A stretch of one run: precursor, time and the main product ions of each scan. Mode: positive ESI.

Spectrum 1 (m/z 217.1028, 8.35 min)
m/z,rel. int.
98.9740,9
98.9796,14
111.1199,14
155.0733,9
158.0059,38
158.0113,100
158.0148,38
158.0184,48
175.9838,19
217.1019,86
217.1060,86

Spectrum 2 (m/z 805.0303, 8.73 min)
m/z,rel. int.
146.9847,100

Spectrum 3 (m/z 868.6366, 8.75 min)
m/z,rel. int.
810.5697,45
810.5818,57
810.5939,43
810.6059,40
868.6257,100
868.6423,74

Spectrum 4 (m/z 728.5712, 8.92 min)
m/z,rel. int.
706.5302,7
706.6016,7
728.5642,100
728.5757,84

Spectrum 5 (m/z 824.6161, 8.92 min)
m/z,rel. int.
766.5270,17
766.5388,39
766.5583,89
766.5661,100
766.5739,61
766.5818,84
766.5935,50
824.6093,77
824.6214,72

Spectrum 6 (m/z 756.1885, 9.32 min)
m/z,rel. int.
184.0649,50
184.0764,100

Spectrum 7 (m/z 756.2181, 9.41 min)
m/z,rel. int.
184.0710,65
184.0749,100
726.2237,32
753.5630,32
753.6794,32
754.2070,32

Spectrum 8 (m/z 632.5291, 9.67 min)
m/z,rel. int.
261.2297,13
335.2478,13
337.2738,27
597.4700,13
597.5011,27
615.4863,33
615.5038,20
615.5179,27
632.5259,100

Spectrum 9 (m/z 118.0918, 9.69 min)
m/z,rel. int.
58.0644,11
58.0687,18
59.0722,18
59.0819,11
72.0811,11
76.0792,11
86.0975,40
101.1210,18
118.0893,100

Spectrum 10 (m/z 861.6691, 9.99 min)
m/z,rel. int.
803.5684,18
861.6677,100

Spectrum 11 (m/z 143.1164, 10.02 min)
m/z,rel. int.
59.0622,9
82.9976,9
84.0811,18
101.0128,9
101.1065,18
143.1133,100
143.1167,81
143.1201,86

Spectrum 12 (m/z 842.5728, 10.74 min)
m/z,rel. int.
784.5533,19
784.5770,55
784.5968,37
842.5677,100
842.5841,100

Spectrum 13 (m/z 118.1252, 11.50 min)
m/z,rel. int.
58.0268,4
58.0645,4
58.0753,8
59.0766,8
76.0411,8
86.0950,24
86.0989,28
100.1163,12
101.1182,12
118.1217,100
118.1263,56

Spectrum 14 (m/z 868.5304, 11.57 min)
m/z,rel. int.
810.5858,35
868.5217,60
868.5383,100

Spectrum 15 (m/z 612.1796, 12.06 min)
m/z,rel. int.
612.1533,37
612.1638,37
612.1708,69
612.1778,100
612.1883,63
612.1953,53
612.2023,42
612.2128,26
612.2966,10
612.3631,10
612.3876,16
612.4540,5
612.4714,16
612.4924,31
612.4995,26
612.5064,31
612.5344,16
612.5834,10

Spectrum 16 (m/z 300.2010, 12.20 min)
m/z,rel. int.
89.0656,14
133.0831,14
177.1179,9
239.1441,9
283.1628,19
283.1675,67
283.1723,71
283.1818,71
283.2579,9
300.1969,57
300.2018,100

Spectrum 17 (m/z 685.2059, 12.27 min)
m/z,rel. int.
59.0588,5
685.2028,50
685.2103,100

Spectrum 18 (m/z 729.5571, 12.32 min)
m/z,rel. int.
339.2950,5
598.1014,5
638.8589,5
641.2323,5
644.1479,5
646.7504,5
667.6783,5
667.8791,5
668.8178,5
729.5543,65
729.5619,100

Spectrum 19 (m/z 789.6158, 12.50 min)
m/z,rel. int.
59.0654,5
153.0932,5
722.6744,5
728.1390,5
729.8747,5
731.6010,5
736.1750,5
745.7089,5
789.6111,74
789.6191,100

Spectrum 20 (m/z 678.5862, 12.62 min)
m/z,rel. int.
59.0620,10
59.0664,10
59.0707,6
678.5765,70
678.5876,100

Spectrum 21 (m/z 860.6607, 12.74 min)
m/z,rel. int.
860.5474,17
860.5598,17
860.5681,22
860.5888,49
860.6013,45
860.6095,100
860.6261,55
860.6344,95
860.6469,56
860.6551,94
860.6634,73
860.6800,73
860.6924,39
860.7173,11
860.7587,11
860.8458,5
861.0406,5
861.0945,5

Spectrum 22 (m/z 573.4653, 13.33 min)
m/z,rel. int.
59.0632,21
179.0336,2
542.3160,2
573.4658,100

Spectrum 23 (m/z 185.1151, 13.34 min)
m/z,rel. int.
83.0851,3
84.0823,10
125.0233,10
126.0935,7
144.0342,7
170.0850,7
185.1129,100
185.1167,70

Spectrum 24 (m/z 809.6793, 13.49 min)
m/z,rel. int.
629.5939,20
647.6100,10
765.8961,10
791.6263,15
791.6422,20
791.6819,25
809.6684,100
809.6844,79

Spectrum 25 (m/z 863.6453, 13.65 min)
m/z,rel. int.
333.2532,6
805.5805,17
863.6434,100
863.6558,93

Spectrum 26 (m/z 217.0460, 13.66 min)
m/z,rel. int.
98.9725,12
98.9767,19
98.9823,12
111.1184,8
157.0200,8
158.0077,46
158.0112,100
158.0166,50
173.0794,8
175.9857,15

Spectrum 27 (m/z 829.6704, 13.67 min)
m/z,rel. int.
184.0686,10
829.6628,100

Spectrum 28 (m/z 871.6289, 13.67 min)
m/z,rel. int.
527.1881,3
871.6259,100
871.6342,87

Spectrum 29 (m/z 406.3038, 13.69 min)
m/z,rel. int.
59.0665,5
302.1534,5
305.1917,5
309.2505,5
311.2664,5
321.2133,5
323.1661,5
346.0458,5
397.2866,9
406.3010,100
406.3096,52

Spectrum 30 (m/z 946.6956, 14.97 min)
m/z,rel. int.
946.5323,5
946.6497,12
946.6627,22
946.6888,71
946.7018,100
946.7149,69
946.7236,79
946.7366,64
946.7497,76
946.7627,42
946.7801,39
946.7932,20
946.8062,18
947.1627,5

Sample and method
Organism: Homo sapiens
Preparation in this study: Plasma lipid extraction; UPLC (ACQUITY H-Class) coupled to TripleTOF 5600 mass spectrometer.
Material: plasma
Dataset: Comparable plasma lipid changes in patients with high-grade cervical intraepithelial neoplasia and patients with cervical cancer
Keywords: Cervical cancer, Lipid metabolism
Accession: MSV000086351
